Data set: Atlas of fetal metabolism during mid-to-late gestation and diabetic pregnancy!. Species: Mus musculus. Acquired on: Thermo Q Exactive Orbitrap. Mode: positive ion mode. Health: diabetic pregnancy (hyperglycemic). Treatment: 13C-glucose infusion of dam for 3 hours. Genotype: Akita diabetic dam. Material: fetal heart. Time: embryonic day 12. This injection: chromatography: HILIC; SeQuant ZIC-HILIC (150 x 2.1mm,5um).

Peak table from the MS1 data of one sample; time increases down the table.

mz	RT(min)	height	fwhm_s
168.9457	11.25	3.2e4	100
424.1006	11.25	3.1e4	17
212.0329	11.25	2.3e4	100
298.2732	11.25	1.9e4	31
223.9537	11.25	1.6e4	103
284.2938	11.25	1.3e4	69
136.1070	11.25	1.1e4	24
260.0097	11.25	8.4e3	120
239.1483	11.25	7.7e3	163
316.2834	11.25	7.6e3	127
238.8976	11.25	7.3e3	83
165.0701	11.25	7.2e3	49
172.1094	11.25	6.5e3	38
406.2215	11.25	6.2e3	107
161.9985	11.25	5.9e3	28
150.0263	11.25	5.2e3	52
447.3453	11.25	4.6e3	21
210.1121	11.25	4.5e3	28
139.0176	11.31	1.3e5	257
212.1150	11.31	2.5e4	45
198.0068	11.31	8.9e3	103
157.0856	11.31	8.2e3	464
134.0941	11.31	7.7e3	21
220.1323	11.31	6.7e3	107
133.1012	11.31	6.2e3	18
154.0858	11.31	5.8e3	59
143.0700	11.31	5.1e3	31
181.1331	11.31	5.0e3	28
212.1357	11.37	2.3e4	38
356.0048	11.37	1.2e4	93
171.0527	11.37	5.9e3	31
528.4964	11.37	5.4e3	31
138.0659	11.37	5.0e3	79
100.1123	11.42	6.0e4	48
268.8926	11.42	1.0e4	96
200.1278	11.42	9.1e3	512
198.1486	11.42	5.5e3	69
197.1531	11.42	5.0e3	48
179.6297	11.48	5.6e4	10
212.1246	11.48	4.5e4	20
314.1783	11.48	7.4e3	98
304.9358	11.48	7.3e3	83
272.0321	11.48	6.0e3	38
227.1383	11.48	5.7e3	79
208.9341	11.48	5.0e3	59
357.1739	11.54	8.0e3	20
245.1489	11.54	7.2e3	160
184.1329	11.54	6.8e3	110
194.0978	11.54	6.2e3	93
226.1793	11.54	6.2e3	100
206.1388	11.54	6.2e3	54
189.1228	11.54	6.1e3	136
198.9050	11.54	5.9e3	48
91.0543	11.54	5.1e3	24
598.0662	11.60	1.3e5	20
212.0862	11.60	6.7e4	156
603.0222	11.60	5.6e4	17
405.0080	11.60	4.0e4	17
601.0759	11.60	3.0e4	17
625.0043	11.60	2.4e4	17
290.0337	11.60	2.2e4	96
609.0423	11.60	1.7e4	20
422.0344	11.60	1.6e4	20
606.0317	11.60	1.4e4	14
202.6468	11.60	8.6e3	20
213.1322	11.60	7.0e3	90
221.0166	11.60	6.9e3	100
309.0933	11.60	6.9e3	31
104.0425	11.60	6.8e3	51
581.0390	11.60	6.4e3	14
331.0012	11.60	6.4e3	96
246.2422	11.60	5.8e3	133
342.1689	11.60	5.5e3	24
118.0819	11.60	5.1e3	69
265.1651	11.60	5.0e3	37
604.0862	11.65	4.1e4	20
174.1597	11.65	3.2e4	72
229.1537	11.65	1.6e4	69
228.1699	11.65	1.6e4	31
603.0822	11.65	1.3e4	14
340.2216	11.65	1.0e4	24
275.2070	11.65	9.5e3	24
152.0702	11.65	8.6e3	24
222.1117	11.65	6.0e3	31
335.1567	11.65	5.9e3	83
139.0751	11.65	5.5e3	59
318.1536	11.65	4.9e3	51
164.1278	11.71	7.3e4	27
372.2149	11.71	5.8e4	24
205.0922	11.71	1.9e4	20
212.1186	11.71	1.2e4	68
340.0402	11.71	9.3e3	100
234.9174	11.71	8.9e3	93
188.0915	11.71	8.0e3	467
142.1224	11.71	7.7e3	505
149.0595	11.71	7.6e3	75
234.0379	11.71	5.3e3	48
87.0557	11.71	5.1e3	48
261.9453	11.71	4.8e3	41
187.1437	11.71	4.7e3	27
188.9411	11.71	4.6e3	34
183.1099	11.76	3.0e4	24
201.9724	11.76	1.2e4	93
243.1570	11.76	1.1e4	27
212.0189	11.76	1.0e4	24
161.1499	11.76	8.0e3	20
162.1251	11.76	6.9e3	14
300.2008	11.76	6.7e3	123
209.1283	11.76	6.4e3	24
192.1591	11.76	6.4e3	450
273.9592	11.76	6.0e3	79
200.9676	11.76	5.9e3	31
288.1433	11.76	4.9e3	44
254.1604	11.82	1.8e4	38
207.1334	11.82	7.5e3	37
211.1689	11.82	6.1e3	24
186.1849	11.82	5.4e3	24
215.9729	11.82	4.9e3	21
134.0808	11.88	7.5e3	361
174.1486	11.88	5.1e3	55
184.8887	11.93	1.2e4	37
202.0681	11.93	1.2e4	100
126.0524	11.93	9.3e3	107
297.9594	11.93	6.7e3	78
196.1174	11.93	6.4e3	55
373.9934	11.93	6.2e3	27
362.0216	11.93	5.8e3	21
306.1803	11.93	5.7e3	64
234.0891	11.93	5.5e3	34
218.9479	11.93	5.4e3	17
162.9066	11.99	1.8e4	41
369.1227	11.99	1.2e4	21
487.2117	11.99	1.0e4	21
261.1909	11.99	7.5e3	24
203.9333	11.99	7.5e3	27
161.9984	11.99	4.6e3	24
325.1594	12.05	1.4e5	24
347.1413	12.05	4.4e4	27
244.9324	12.05	6.4e3	20
334.0011	12.05	6.0e3	24
224.8809	12.11	6.1e3	21
282.9320	12.11	4.9e3	21
106.9717	12.16	7.8e3	110
143.0700	12.16	5.7e3	17
266.9547	12.22	6.2e3	20
342.1688	12.22	4.1e3	17
118.0511	12.27	6.0e3	23
297.2891	12.33	9.0e3	70
146.1285	12.33	7.9e3	53
185.1534	12.33	7.0e3	474
211.1689	12.33	6.2e3	39
212.1267	12.39	1.1e5	20
147.1312	12.39	9.5e4	17
212.0587	12.39	9.3e4	29
212.1363	12.39	2.7e4	54
212.0650	12.39	2.4e4	26
315.0377	12.39	1.2e4	33
212.3413	12.39	6.8e3	34
353.2058	12.39	6.7e3	355
447.3451	12.39	6.7e3	156
153.0503	12.39	6.3e3	44
288.2523	12.39	6.2e3	235
293.2173	12.44	1.4e5	16
212.0840	12.44	9.9e4	392
231.0686	12.44	5.6e4	33
185.0683	12.44	5.3e4	20
209.0743	12.44	5.1e4	33
267.1121	12.44	4.8e4	29
191.1022	12.44	4.7e4	26
84.0812	12.44	4.4e4	26
266.0779	12.44	4.0e4	33
212.1081	12.44	3.6e4	104
402.1631	12.44	3.1e4	29
210.1081	12.44	3.1e4	26
423.1815	12.44	2.9e4	26
249.0665	12.44	2.8e4	36
129.1021	12.44	2.4e4	26
337.1690	12.44	2.2e4	20
207.0914	12.44	2.2e4	29
207.0505	12.44	2.1e4	29
353.1461	12.44	2.1e4	23
267.0708	12.44	2.0e4	26
317.2173	12.44	1.9e4	20
225.0515	12.44	1.9e4	29
229.0737	12.44	1.2e4	36
267.0585	12.44	1.1e4	29
297.0400	12.44	1.1e4	36
289.0403	12.44	1.0e4	23
262.1429	12.44	9.4e3	501
363.0452	12.44	8.6e3	23
200.1640	12.44	8.6e3	467
172.1692	12.44	8.1e3	415
230.1968	12.44	7.7e3	33
260.1710	12.44	7.6e3	17
211.0718	12.44	7.5e3	19
250.1005	12.44	7.4e3	26
406.2213	12.44	6.9e3	43
435.1579	12.44	6.9e3	13
275.2069	12.44	6.8e3	16
150.0264	12.44	6.3e3	36
399.1551	12.44	6.1e3	16
278.2109	12.44	6.0e3	33
154.0859	12.44	5.6e3	50
161.0917	12.44	5.3e3	39
227.1997	12.44	5.0e3	47
212.1050	12.49	9.8e4	187
147.1333	12.49	7.6e4	20
147.0643	12.49	6.8e4	26
148.1096	12.49	6.6e4	23
212.0112	12.49	6.3e4	13
147.1185	12.49	6.1e4	20
315.1992	12.49	5.6e4	16
147.1594	12.49	4.7e4	23
251.1343	12.49	4.7e4	29
147.1173	12.49	4.6e4	20
337.1809	12.49	4.0e4	20
359.1630	12.49	3.6e4	20
226.0856	12.49	3.4e4	29
315.1865	12.49	3.4e4	20
289.0526	12.49	2.8e4	29
331.1639	12.49	2.4e4	20
147.0896	12.49	2.4e4	20
147.1048	12.49	2.1e4	26
147.1009	12.49	1.7e4	19
316.1609	12.49	1.7e4	26
340.1885	12.49	1.6e4	20
369.0552	12.49	1.3e4	23
291.0230	12.49	1.2e4	29
413.1630	12.49	1.2e4	13
147.1250	12.49	1.2e4	19
147.0872	12.49	1.1e4	26
285.0685	12.49	1.1e4	23
307.0503	12.49	9.9e3	26
380.1691	12.49	9.7e3	29
393.1385	12.49	9.2e3	16
396.1458	12.49	8.6e3	23
377.1608	12.49	8.6e3	20
380.1805	12.49	8.5e3	16
273.0674	12.49	7.7e3	19
247.0426	12.49	7.2e3	23
180.1014	12.49	7.1e3	467
244.0958	12.49	7.0e3	13
170.0920	12.49	7.0e3	43
163.0749	12.49	6.7e3	447
183.1376	12.49	6.5e3	43
443.1450	12.49	6.1e3	16
226.1793	12.49	6.0e3	118
221.0735	12.49	5.5e3	63
173.1090	12.55	1.7e4	29
311.0344	12.55	1.3e4	39
128.0705	12.55	9.5e3	296
200.1832	12.55	8.7e3	447
112.0758	12.55	8.0e3	125
233.1489	12.55	7.6e3	20
128.1069	12.55	7.1e3	471
166.1434	12.55	6.6e3	457
216.1954	12.55	5.0e3	29
257.1794	12.60	1.0e5	23
212.0616	12.60	1.0e5	16
252.1627	12.60	7.3e4	23
322.0758	12.60	6.6e4	20
147.0663	12.60	4.1e4	19
254.1692	12.60	3.2e4	23
344.0575	12.60	2.4e4	16
256.1747	12.60	2.0e4	43
462.2462	12.60	9.0e3	13
127.0752	12.60	8.1e3	60
237.1226	12.60	7.1e3	47
253.1660	12.66	4.3e4	23
212.0146	12.66	4.3e4	16
174.1234	12.66	2.2e4	23
331.0153	12.66	8.5e3	33
247.1773	12.66	6.3e3	13
157.1696	12.71	8.4e3	77
299.2571	12.71	8.0e3	358
144.1380	12.71	6.7e3	395
200.2007	12.71	6.7e3	443
212.1278	12.76	8.7e4	133
128.0817	12.76	1.2e4	53
237.1435	12.76	6.2e3	23
342.1688	12.76	5.7e3	51
222.1118	12.76	5.6e3	23
123.0403	12.82	7.3e4	555
212.1148	12.82	2.5e4	43
118.0509	12.82	6.4e3	20
220.1323	12.82	6.4e3	33
198.0067	12.82	5.7e3	37
110.0601	12.82	4.7e3	23
212.0719	12.88	2.3e4	33
75.0558	12.88	6.1e3	17
143.0700	12.88	6.1e3	208
298.2731	12.88	5.7e3	23
266.9139	12.88	5.3e3	61
250.1797	12.88	5.2e3	37
175.1430	12.94	6.8e4	20
175.0590	12.94	2.7e4	34
175.1500	12.94	1.9e4	34
392.2860	12.94	8.2e3	242
184.9657	12.94	7.6e3	68
296.2573	12.94	7.3e3	40
232.1173	12.94	6.3e3	323
208.1542	12.94	6.1e3	34
213.1116	12.94	5.6e3	37
386.2055	12.99	9.9e4	24
158.0921	12.99	5.6e4	27
237.0805	12.99	1.7e4	24
254.0917	12.99	1.7e4	27
70.0651	12.99	1.6e4	34
295.0767	12.99	1.2e4	24
130.0974	12.99	1.1e4	34
178.1285	12.99	1.1e4	27
213.0743	12.99	8.1e3	24
153.0504	12.99	7.1e3	31
236.1120	12.99	7.0e3	433
197.1530	12.99	6.8e3	111
205.1180	12.99	6.7e3	51
284.2939	12.99	5.6e3	78
88.0582	12.99	5.4e3	79
176.1161	13.05	1.4e5	27
219.0822	13.05	7.9e4	27
175.0938	13.05	7.7e4	20
175.1107	13.05	7.1e4	27
175.1454	13.05	6.1e4	24
175.1361	13.05	3.3e4	24
238.1140	13.05	3.0e4	24
212.1176	13.05	2.9e4	17
212.0749	13.05	2.5e4	46
175.1065	13.05	1.7e4	27
219.1079	13.05	1.7e4	20
165.0671	13.05	1.6e4	420
276.0734	13.05	1.2e4	20
317.0589	13.05	9.0e3	24
179.0901	13.05	8.0e3	13
140.0209	13.05	7.6e3	330
213.0640	13.05	7.3e3	127
408.1874	13.05	5.9e3	13
94.0654	13.05	4.8e3	158
161.0958	13.05	4.8e3	24
212.1302	13.10	6.1e4	45
175.1003	13.10	1.7e4	20
259.0745	13.10	1.4e4	20
284.1959	13.10	7.9e3	72
596.2889	13.10	6.7e3	484
277.0724	13.10	5.8e3	20
274.9356	13.10	4.9e3	24
187.1437	13.10	4.8e3	34
258.2418	13.10	4.7e3	13
180.0440	13.16	5.3e4	440
175.1795	13.16	4.2e4	20
166.0641	13.16	2.0e4	447
125.0378	13.16	1.1e4	437
124.0409	13.16	9.2e3	81
244.9323	13.16	7.5e3	86
123.1167	13.16	6.8e3	362
181.1218	13.16	6.6e3	99
331.0011	13.16	5.9e3	99
272.0320	13.16	5.8e3	55
138.0660	13.16	5.7e3	31
166.0495	13.16	5.5e3	65
194.9969	13.16	5.0e3	89
181.1330	13.16	4.9e3	31
261.1588	13.16	4.5e3	24
163.0325	13.21	2.1e4	333
399.1431	13.21	6.3e3	161
180.9036	13.21	6.2e3	188
142.9383	13.21	4.7e3	58
123.0070	13.21	4.1e3	24
137.0707	13.27	1.5e5	31
212.0501	13.27	2.1e4	63
255.0969	13.27	1.5e4	48
336.9140	13.27	1.1e4	24
158.9216	13.27	6.7e3	246
200.9676	13.27	6.5e3	117
165.1019	13.27	5.0e3	21
306.1803	13.27	4.7e3	20
322.2236	13.33	1.8e4	45
323.2270	13.33	1.4e4	44
156.9903	13.33	6.6e3	294
183.9744	13.33	5.9e3	58
161.0918	13.33	5.1e3	27
187.1325	13.33	4.9e3	41
320.2169	13.39	8.2e4	45
321.2203	13.39	3.0e4	45
212.1229	13.39	1.3e4	31
178.9857	13.39	1.0e4	314
325.2336	13.39	5.1e3	17
118.0905	13.39	5.0e3	20
212.1759	13.45	4.3e4	31
326.2370	13.45	3.5e4	48
260.0098	13.45	6.8e3	260
208.9342	13.45	5.6e3	97
110.0602	13.45	5.1e3	103
171.0881	13.50	6.2e3	117
342.2005	13.50	5.5e3	20
198.0069	13.50	5.3e3	62
227.1998	13.50	4.8e3	58
218.1017	13.50	4.6e3	79
178.9026	13.50	4.5e3	34
244.9019	13.50	4.5e3	21
277.0871	13.50	4.3e3	24
